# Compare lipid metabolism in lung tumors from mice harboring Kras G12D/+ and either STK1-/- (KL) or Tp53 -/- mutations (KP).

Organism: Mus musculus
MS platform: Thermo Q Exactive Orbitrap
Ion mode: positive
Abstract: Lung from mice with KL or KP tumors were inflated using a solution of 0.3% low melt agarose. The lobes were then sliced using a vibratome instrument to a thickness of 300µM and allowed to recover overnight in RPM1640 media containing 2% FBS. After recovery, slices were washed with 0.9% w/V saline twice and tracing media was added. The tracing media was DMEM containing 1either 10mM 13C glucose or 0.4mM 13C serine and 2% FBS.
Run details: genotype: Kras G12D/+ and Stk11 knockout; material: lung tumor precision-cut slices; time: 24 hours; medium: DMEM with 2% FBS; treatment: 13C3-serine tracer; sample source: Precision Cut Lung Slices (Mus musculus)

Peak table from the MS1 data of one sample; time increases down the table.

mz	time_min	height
848.761	13.80	1.7e6
893.700	13.80	1.6e6
876.684	13.80	1.5e6
865.711	13.80	1.5e6
1011.915	13.80	1.1e6
660.614	13.80	8.2e5
650.571	13.80	8.0e5
654.596	13.80	7.8e5
864.708	13.81	1.5e6
678.507	13.81	8.4e5
864.766	13.81	7.9e5
807.763	13.81	7.7e5
826.632	13.82	7.3e6
914.723	13.82	1.5e6
743.686	13.82	1.5e6
967.715	13.82	1.1e6
732.590	13.82	1.1e6
817.652	13.82	1.0e6
745.632	13.82	1.0e6
600.507	13.82	9.8e5
1102.805	13.82	7.7e5
975.820	13.82	7.6e5
858.791	13.83	5.8e6
949.795	13.83	4.1e6
977.770	13.83	1.8e6
1028.789	13.84	3.9e6
951.741	13.84	3.1e6
836.543	13.84	1.8e6
950.817	13.85	9.3e6
808.622	13.85	5.7e6
599.503	13.85	2.4e6
828.638	13.85	1.3e6
772.666	13.85	8.1e5
672.629	13.86	5.1e6
635.617	13.86	4.7e6
617.606	13.86	3.6e6
707.541	13.86	2.9e6
976.766	13.86	2.4e6
712.587	13.86	2.2e6
813.548	13.86	1.7e6
683.501	13.86	1.7e6
914.792	13.86	1.1e6
968.719	13.86	8.8e5
939.820	13.86	7.7e5
654.618	13.87	3.1e6
952.744	13.87	2.5e6
772.274	13.87	2.5e6
774.637	13.87	1.7e6
606.544	13.88	2.1e6
945.731	13.88	1.3e6
672.583	13.88	1.3e6
914.662	13.88	1.2e6
804.648	13.88	9.2e5
905.757	13.88	7.7e5
676.551	13.88	7.3e6
631.622	13.88	3.8e6
738.603	13.88	2.5e6
641.491	13.88	2.3e6
875.656	13.88	1.6e6
964.773	13.88	1.3e6
837.547	13.88	1.1e6
985.891	13.88	1.0e6
849.681	13.88	9.8e5
674.635	13.88	8.2e5
951.820	13.89	7.0e6
812.543	13.89	2.5e6
748.528	13.89	1.5e6
656.561	13.90	1.2e6
895.742	13.90	1.0e6
630.619	13.91	7.1e6
600.556	13.91	5.7e6
929.757	13.91	4.7e6
726.566	13.91	3.5e6
789.547	13.91	7.4e5
758.605	13.92	4.6e6
739.607	13.92	1.5e6
675.531	13.92	1.3e6
900.648	13.92	1.1e6
800.698	13.92	1.1e6
902.781	13.92	1.0e6
762.528	13.92	1.0e6
704.522	13.92	8.8e5
1004.863	13.92	8.0e5
657.506	13.92	7.5e5
841.715	13.93	8.5e6
643.527	13.93	8.0e6
621.546	13.93	3.0e6
928.775	13.93	1.3e6
916.833	13.93	1.2e6
659.501	13.93	1.0e6
993.756	13.93	9.4e5
830.663	13.94	1.8e6
866.724	13.94	1.6e6
823.758	13.94	1.0e6
749.531	13.94	1.0e6
860.770	13.94	9.3e5
988.769	13.94	7.9e5
956.855	13.94	7.8e5
523.508	13.95	3.7e6
874.653	13.95	2.1e6
558.546	13.95	1.8e6
810.638	13.95	1.8e6
756.552	13.95	1.2e6
942.694	13.95	4.4e6
881.826	13.95	2.9e6
541.519	13.95	2.5e6
893.701	13.95	2.3e6
879.732	13.95	2.0e6
938.817	13.95	9.9e5
656.595	13.95	7.8e5
938.853	13.95	7.4e5
670.610	13.96	4.8e6
930.839	13.96	2.6e6
1054.805	13.96	7.5e5
616.603	13.97	7.7e6
970.785	13.97	4.5e6
976.833	13.97	4.2e6
834.789	13.97	2.7e6
777.656	13.97	2.6e6
632.624	13.97	1.5e6
725.531	13.97	1.1e6
911.825	13.97	9.6e5
634.613	13.98	9.1e6
876.646	13.98	2.7e6
800.653	13.98	1.7e6
894.738	13.98	1.5e6
1010.911	13.98	1.4e6
693.542	13.98	1.4e6
788.544	13.98	1.0e6
524.475	13.98	9.0e5
918.739	13.98	7.6e5
671.614	13.99	3.6e6
672.616	13.99	2.6e6
852.684	13.99	2.6e6
717.637	13.99	2.6e6
890.723	13.99	2.3e6
886.822	13.99	8.7e5
944.754	13.99	8.2e5
714.603	14.00	3.2e6
971.789	14.00	3.0e6
955.852	14.00	1.7e6
982.880	14.00	1.3e6
615.579	14.00	9.4e5
776.652	14.01	5.1e6
782.759	14.01	3.5e6
671.560	14.01	3.3e6
684.650	14.01	2.0e6
822.754	14.01	1.5e6
968.754	14.01	1.3e6
692.654	14.01	1.2e6
867.727	14.01	8.4e5
639.592	14.01	8.1e5
929.836	14.02	6.7e6
716.634	14.02	4.5e6
702.566	14.02	4.2e6
932.806	14.02	2.9e6
927.741	14.02	2.6e6
523.472	14.02	2.0e6
1001.836	14.02	1.7e6
883.772	14.02	1.5e6
658.576	14.02	1.2e6
918.694	14.02	9.2e6
908.806	14.02	7.6e6
632.634	14.02	4.8e6
611.539	14.02	4.6e6
667.506	14.02	1.3e6
520.509	14.02	1.0e6
666.594	14.02	9.5e5
934.813	14.02	7.5e5
785.626	14.02	7.4e5
776.582	14.03	1.0e6
718.641	14.03	7.5e5
978.774	14.04	2.7e6
591.534	14.04	1.8e6
660.629	14.04	1.4e6
904.678	14.04	1.1e6
636.558	14.04	8.2e5
642.618	14.04	7.6e5
852.646	14.04	7.4e5
802.669	14.05	5.7e6
626.571	14.05	1.7e6
760.622	14.05	1.0e6
1629.385	14.06	1.0e6
652.652	14.06	8.4e5
681.618	14.07	5.2e6
1588.345	14.07	7.9e5
820.715	14.08	3.2e6
1652.374	14.08	1.6e6
784.622	14.09	1.2e6
853.655	14.09	4.7e6
678.566	14.09	3.4e6
894.694	14.09	3.3e6
840.689	14.09	2.0e6
1641.883	14.09	1.5e6
622.577	14.09	1.2e6
835.174	14.09	9.8e5
826.667	14.09	9.3e5
1235.038	14.09	8.3e5
1548.249	14.09	7.5e5
830.718	14.10	1.4e6
1628.385	14.10	7.8e5
1234.037	14.10	7.7e5
1549.261	14.11	1.4e6
654.639	14.11	1.0e6
854.657	14.12	2.0e6
1653.377	14.12	2.0e6
1642.386	14.12	1.4e6
839.687	14.13	7.4e6
1656.407	14.14	1.8e6
838.631	14.14	9.5e5
679.569	14.15	1.2e6
838.182	14.16	7.5e5
632.561	14.16	1.1e6
637.632	14.16	9.6e5
636.629	14.17	1.3e6
809.626	14.17	7.5e5
1004.789	14.18	3.5e6
658.577	14.18	1.1e6
752.583	14.18	9.7e5
784.623	14.18	9.3e5
659.580	14.18	7.6e5
1244.220	14.19	1.5e6
638.635	14.19	8.4e5
863.697	14.20	1.7e6
580.602	14.20	1.7e6
586.592	14.20	1.6e6
877.726	14.20	1.0e6
985.890	14.20	7.4e5
644.595	14.21	4.6e6
890.723	14.21	1.8e6
880.679	14.21	1.3e6
929.749	14.21	1.3e6
1267.206	14.21	9.7e5
1006.794	14.21	8.4e5
1199.121	14.21	7.4e5
943.715	14.22	2.1e6
647.561	14.22	2.0e6
688.588	14.22	1.8e6
691.659	14.22	1.5e6
726.696	14.22	1.3e6
669.543	14.22	7.7e5
664.587	14.22	9.6e6
1270.235	14.22	2.7e6
910.813	14.22	1.8e6
876.683	14.23	1.8e6
906.260	14.23	1.5e6
1078.805	14.23	7.8e5
623.503	14.23	7.4e5
625.519	14.23	7.4e5
622.578	14.24	4.7e6
819.667	14.24	3.7e6
677.655	14.24	1.7e6
1292.217	14.24	1.5e6
891.727	14.24	1.5e6
834.637	14.24	1.4e6
1079.808	14.24	9.5e5
579.524	14.24	8.1e5
636.656	14.25	1.8e6
1303.295	14.25	1.4e6
540.534	14.25	7.4e5
828.684	14.26	2.7e6
908.258	14.26	1.2e6
1322.246	14.26	9.7e5
1325.277	14.26	8.9e5
1577.373	14.26	7.9e5
1486.308	14.26	7.4e5
818.664	14.27	6.7e6
612.608	14.27	5.1e6
686.585	14.27	4.8e6
707.677	14.27	3.6e6
1553.381	14.27	1.1e6
951.741	14.27	8.2e5
811.641	14.27	7.9e5
575.502	14.28	3.3e6
1223.124	14.29	9.1e5
902.700	14.29	8.0e5
671.575	14.29	9.6e5
653.645	14.29	7.9e5
1575.365	14.29	7.7e5
829.687	14.30	1.7e6
1030.805	14.31	2.0e6
728.582	14.31	2.0e6
810.638	14.31	8.4e5
1531.390	14.31	7.9e5
802.633	14.32	8.0e6
928.745	14.32	2.9e6
654.666	14.32	2.9e6
679.585	14.32	2.7e6
920.852	14.32	2.5e6
674.630	14.32	2.4e6
1267.149	14.32	2.0e6
653.663	14.32	1.7e6
652.659	14.32	1.7e6
836.695	14.32	1.7e6
817.722	14.33	4.8e6
639.592	14.33	1.9e6
982.880	14.33	1.3e6
920.753	14.33	1.0e6
659.503	14.33	8.9e5
1216.066	14.34	1.1e6
635.500	14.35	1.8e6
838.702	14.35	1.5e6
837.699	14.35	1.1e6
597.545	14.36	7.2e6
852.684	14.36	3.4e6
771.684	14.36	2.9e6
804.639	14.36	2.1e6
902.760	14.36	1.7e6
992.756	14.36	1.1e6
983.884	14.36	1.0e6
677.548	14.36	9.3e5
740.619	14.36	8.8e5
654.639	14.36	8.0e5
956.807	14.36	7.8e5
634.613	14.36	7.4e5
884.770	14.36	5.4e6
927.741	14.36	4.7e6
1174.055	14.36	4.1e6
790.692	14.36	2.1e6
771.647	14.36	1.5e6
1054.805	14.36	1.3e6
1031.809	14.36	1.2e6
921.855	14.36	9.8e5
861.637	14.36	8.3e5
666.567	14.36	8.0e5
828.648	14.37	9.0e6
672.593	14.37	5.9e6
919.849	14.37	3.7e6
704.582	14.37	3.4e6
1023.820	14.37	1.2e6
958.788	14.37	1.1e6
758.383	14.37	8.8e5
1169.100	14.37	7.4e5
845.663	14.38	2.4e6
633.506	14.38	1.5e6
887.826	14.38	7.5e5
772.687	14.39	1.1e6
1188.035	14.39	9.1e5
815.554	14.39	9.0e5
606.619	14.40	5.7e6
593.491	14.40	5.5e6
1127.089	14.40	1.1e6
1132.044	14.41	9.1e6
1225.139	14.41	5.0e6
977.757	14.41	1.1e6
586.577	14.41	9.0e5
787.622	14.41	8.1e5
632.569	14.43	3.7e6
651.532	14.43	2.1e6
940.739	14.43	1.4e6
1529.379	14.43	8.3e5
876.648	14.43	6.9e6
770.681	14.43	5.0e6
878.700	14.43	2.3e6
822.673	14.43	1.0e6
780.671	14.43	7.7e5
846.686	14.44	3.3e6
888.802	14.44	1.5e6
866.662	14.44	1.3e6
1010.911	14.44	9.2e5
959.826	14.44	8.8e5
959.789	14.44	7.9e5
937.841	14.44	7.6e5
997.805	14.45	2.2e6
865.553	14.45	2.0e6
826.713	14.45	1.5e6
1028.864	14.45	7.8e5
1022.817	14.46	1.5e6
975.811	14.46	1.2e6
958.822	14.47	1.1e6
868.730	14.48	1.3e6
866.556	14.48	8.5e5
675.532	14.48	8.1e5
996.801	14.49	2.8e6
696.626	14.49	1.9e6
854.700	14.49	1.4e6
940.677	14.49	8.3e5
974.808	14.50	4.6e6
623.561	14.50	3.1e6
654.553	14.50	1.1e6
956.854	14.50	1.0e6
646.611	14.50	3.3e6
936.838	14.50	1.3e6
1250.257	14.50	8.4e5
1507.388	14.50	7.7e5
608.624	14.51	2.9e6
647.614	14.51	2.3e6
695.558	14.51	1.2e6
892.677	14.51	1.1e6
654.615	14.51	7.9e5
645.543	14.53	4.4e6
673.576	14.53	2.1e6
1005.868	14.53	1.1e6
846.292	14.54	1.5e6
968.754	14.55	1.7e6
897.731	14.56	2.5e6
1004.864	14.56	1.3e6
845.738	14.57	4.2e6
659.521	14.57	1.5e6
874.630	14.57	9.8e5
